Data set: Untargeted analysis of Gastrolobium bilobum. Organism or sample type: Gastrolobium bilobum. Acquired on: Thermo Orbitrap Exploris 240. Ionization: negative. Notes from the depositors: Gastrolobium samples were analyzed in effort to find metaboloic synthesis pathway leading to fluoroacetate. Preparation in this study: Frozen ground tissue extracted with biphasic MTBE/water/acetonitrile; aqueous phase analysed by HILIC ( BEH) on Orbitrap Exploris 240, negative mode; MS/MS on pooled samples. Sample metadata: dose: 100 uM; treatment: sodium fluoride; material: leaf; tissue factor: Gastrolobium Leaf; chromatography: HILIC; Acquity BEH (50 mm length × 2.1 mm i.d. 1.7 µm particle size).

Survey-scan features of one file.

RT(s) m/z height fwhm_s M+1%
1 153.869 5.8e4 5 -
2 66.010 5.3e4 2 -
3 203.074 1.0e5 2 -
5 93.008 3.9e5 1 -
6 93.008 4.2e5 3 -
7 227.054 2.1e5 1 -
8 197.808 1.1e5 1 -
8 195.811 9.0e4 1 -
8 320.997 6.3e4 1 -
8 199.805 6.0e4 1 -
9 207.837 1.4e5 1 -
9 226.978 9.1e4 1 -
9 336.859 1.2e5 1 -
9 205.840 1.0e5 2 -
9 98.949 3.3e5 1 -
9 118.993 2.6e5 10 -
9 248.960 1.4e5 1 -
9 101.941 7.3e4 2 -
9 129.936 4.1e5 1 -
9 335.891 3.0e5 1 -
9 586.374 2.4e5 1 -
9 174.926 9.8e4 1 -
9 331.933 9.1e4 1 -
9 281.950 6.9e4 2 -
9 367.906 5.9e4 1 -
9 147.947 5.7e4 1 -
9 543.442 2.4e5 1 37
9 285.909 1.9e5 2 -
9 180.973 1.5e5 1 -
9 223.909 1.4e5 1 -
9 218.963 1.3e5 1 -
9 172.958 1.2e5 1 -
9 572.432 9.9e4 1 30
9 239.903 9.7e4 1 -
9 601.360 9.0e4 1 -
9 168.989 8.2e4 3 -
9 264.934 6.7e4 1 -
9 385.874 6.7e4 1 -
9 507.122 5.7e5 1 45
9 129.976 4.4e5 1 -
9 489.395 2.2e5 1 38
9 553.289 2.2e5 1 28
9 545.299 2.0e5 1 33
9 339.233 1.5e5 1 -
9 599.381 1.1e5 1 30
9 479.374 8.1e4 1 -
9 461.116 7.8e4 1 -
9 619.372 7.7e4 1 45
9 146.922 7.4e4 3 -
9 241.049 6.4e4 1 -
9 257.913 5.7e4 1 -
9 273.891 2.1e5 1 -
9 171.947 1.8e5 1 -
9 189.932 1.7e5 2 -
9 220.147 1.7e5 1 -
9 98.939 1.3e5 3 -
9 467.251 1.2e5 1 -
9 602.368 1.0e5 1 -
9 195.906 8.7e4 2 -
9 316.018 7.0e4 1 -
9 118.924 6.5e4 3 -
9 306.110 6.2e4 1 -
9 313.079 5.6e4 1 -
9 313.097 5.6e4 1 -
10 194.906 5.6e5 2 -
10 115.921 1.3e5 2 -
10 102.932 9.4e4 3 -
10 630.386 7.0e4 1 -
10 191.020 6.3e4 3 -
10 398.200 6.3e4 1 -
10 523.279 6.2e4 1 -
10 401.211 5.3e4 1 -
10 457.271 5.2e4 1 -
10 583.386 6.8e5 1 39
10 489.278 5.9e5 1 29
10 603.377 5.6e5 1 38
10 299.919 3.5e5 2 16
10 191.056 3.3e5 2 9
10 346.177 2.4e5 1 -
10 495.369 1.5e5 1 44
10 264.161 1.5e5 1 -
10 148.054 1.0e5 1 -
10 277.908 1.0e5 1 -
10 540.272 7.2e4 1 -
10 148.050 6.9e4 1 -
10 62.985 6.9e4 2 -
10 63.044 6.7e4 1 -
10 98.956 5.6e4 2 -
10 479.354 5.5e4 1 -
10 511.327 5.4e4 1 -
10 195.139 3.2e5 1 -
10 382.333 3.1e5 1 -
10 101.934 2.9e5 3 -
10 80.975 2.8e5 1 -
10 412.192 2.2e5 1 -
10 564.344 2.1e5 1 37
10 580.339 1.9e5 1 42
10 289.181 1.8e5 1 -
10 384.165 1.6e5 1 -
10 216.088 1.2e5 1 -
10 425.306 1.2e5 1 -
10 528.088 1.2e5 1 -
10 372.304 1.1e5 1 -
10 335.129 1.1e5 1 -
10 399.323 1.1e5 1 -
10 432.333 1.0e5 1 -
10 556.458 9.3e4 1 -
10 395.190 7.6e4 1 -
10 221.155 7.5e4 1 -
10 219.950 7.5e4 1 -
10 315.893 7.3e4 2 -
10 391.181 7.0e4 1 -
10 237.092 6.7e4 1 -
10 285.117 5.8e4 2 -
10 88.004 5.7e4 4 -
10 116.929 6.8e5 2 -
10 311.169 4.8e5 1 18
10 477.254 3.9e5 1 22
10 325.184 3.1e5 1 22
10 297.153 2.8e5 1 17
10 371.202 2.0e5 1 -
10 371.259 1.8e5 1 -
10 393.196 1.8e5 1 -
10 68.996 1.7e5 3 -
10 330.171 1.5e5 1 -
10 395.244 1.5e5 1 31
10 353.201 1.5e5 1 -
10 277.184 1.4e5 1 -
10 317.140 1.4e5 1 -
10 278.140 1.4e5 1 -
10 142.929 1.4e5 2 -
10 63.993 1.4e5 1 -
10 82.972 1.3e5 1 -
10 530.086 1.2e5 1 -
10 296.150 1.1e5 1 -
10 303.160 1.1e5 1 -
10 503.067 1.0e5 1 -
10 339.200 1.0e5 1 -
10 60.780 9.6e4 1 -
10 80.917 9.0e4 1 -
10 405.229 8.2e4 1 -
10 305.151 8.0e4 1 -
10 475.263 7.8e4 1 -
10 537.294 7.8e4 1 -
10 345.146 7.4e4 1 -
10 117.929 7.2e4 2 -
10 305.216 6.9e4 1 -
10 437.257 6.6e4 1 -
10 263.165 6.5e4 1 -
10 596.334 6.2e4 1 -
10 425.186 5.6e4 1 -
10 536.987 6.6e5 1 21
10 117.019 4.2e5 3 -
10 534.989 2.6e5 1 -
10 355.177 1.9e5 1 -
10 297.244 1.9e5 1 -
10 317.212 1.7e5 1 -
10 393.277 1.6e5 1 -
10 294.135 1.6e5 1 -
10 242.082 1.5e5 1 -
10 410.291 1.4e5 1 -
10 265.148 1.2e5 1 -
10 355.158 1.1e5 1 -
10 483.246 1.1e5 1 -
10 419.203 1.0e5 1 -
10 194.082 1.0e5 1 -
10 307.192 1.0e5 1 -
10 336.120 9.9e4 1 -
10 289.119 9.1e4 1 -
10 501.069 7.9e4 1 -
10 87.009 7.3e4 2 -
10 362.161 7.2e4 1 -
10 540.983 6.9e4 1 -
10 543.301 6.8e4 1 -
10 409.223 6.8e4 1 -
10 395.207 6.7e4 1 -
10 251.129 6.7e4 1 -
10 225.150 6.6e4 1 -
10 369.301 5.7e4 1 -
10 391.213 5.6e4 1 -
10 189.041 5.6e4 2 -
10 345.174 5.5e4 1 -
10 145.931 5.3e4 2 -
10 443.313 5.1e5 1 32
10 397.307 4.2e5 1 27
10 395.291 3.2e5 1 25
10 377.197 2.6e5 1 22
10 564.006 2.5e5 1 25
10 398.328 2.0e5 1 -
10 341.197 1.7e5 1 -
10 562.008 1.4e5 1 -
10 446.222 1.3e5 1 -
10 457.264 1.3e5 1 37
10 309.207 1.0e5 1 -
10 165.019 1.0e5 2 -
10 322.166 9.5e4 1 -
10 507.265 9.2e4 1 -
10 171.066 9.2e4 2 -
10 685.261 8.8e4 1 48
10 177.092 7.6e4 1 -
